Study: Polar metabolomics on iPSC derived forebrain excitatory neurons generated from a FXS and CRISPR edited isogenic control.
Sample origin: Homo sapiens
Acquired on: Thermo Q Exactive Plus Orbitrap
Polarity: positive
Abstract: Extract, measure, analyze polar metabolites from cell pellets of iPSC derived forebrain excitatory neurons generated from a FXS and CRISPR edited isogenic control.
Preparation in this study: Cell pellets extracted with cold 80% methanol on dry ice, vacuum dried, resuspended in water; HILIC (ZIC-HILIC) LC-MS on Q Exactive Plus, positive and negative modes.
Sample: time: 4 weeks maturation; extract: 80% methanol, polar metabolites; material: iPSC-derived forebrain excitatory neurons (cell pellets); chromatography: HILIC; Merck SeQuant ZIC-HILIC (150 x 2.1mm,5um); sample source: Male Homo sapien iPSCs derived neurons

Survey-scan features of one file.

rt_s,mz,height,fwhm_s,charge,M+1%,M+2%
4,158.118,4.9e5,74,-,-,-
4,136.087,4.2e5,83,-,-,-
6,97.076,1.4e6,111,-,-,-
12,98.072,1.7e6,57,-,-,-
22,74.097,4.4e6,17,-,-,-
35,116.071,1.2e6,39,-,-,-
36,73.077,1.9e6,111,-,-,-
36,107.061,9.1e5,106,1,7,-
36,110.072,7.8e5,48,-,-,-
36,111.092,6.5e5,76,-,-,-
36,124.087,5.8e5,60,-,-,-
38,112.087,1.3e6,111,-,-,-
52,131.118,1.2e6,86,-,-,-
54,168.069,4.2e6,7,-,-,-
55,74.097,4.3e6,17,-,-,-
57,127.087,7.8e5,113,-,-,-
57,104.107,7.6e5,7,-,-,-
61,131.162,1.1e6,28,-,-,-
63,130.159,1.1e7,38,1,0,-
67,104.107,6.2e5,15,-,-,-
71,130.123,7.9e5,84,-,-,-
71,116.071,7.6e5,15,-,-,-
71,111.056,4.6e5,64,-,-,-
71,198.149,4.6e5,103,-,-,-
73,171.149,2.1e6,77,-,-,-
76,168.069,4.0e6,28,-,-,-
76,98.072,1.7e6,55,-,-,-
76,83.061,6.3e5,31,-,-,-
76,124.087,6.1e5,51,-,-,-
90,74.097,4.4e6,31,-,-,-
98,168.069,3.6e6,10,-,-,-
98,127.123,6.2e5,33,-,-,-
102,237.196,1.0e6,42,1,16,-
102,110.072,9.5e5,63,-,-,-
102,113.071,6.4e5,105,-,-,-
102,83.061,6.2e5,29,-,-,-
102,111.092,5.9e5,19,-,-,-
102,140.082,5.2e5,112,1,6,-
102,136.087,4.2e5,29,-,-,-
111,840.574,1.9e6,7,1,47,24
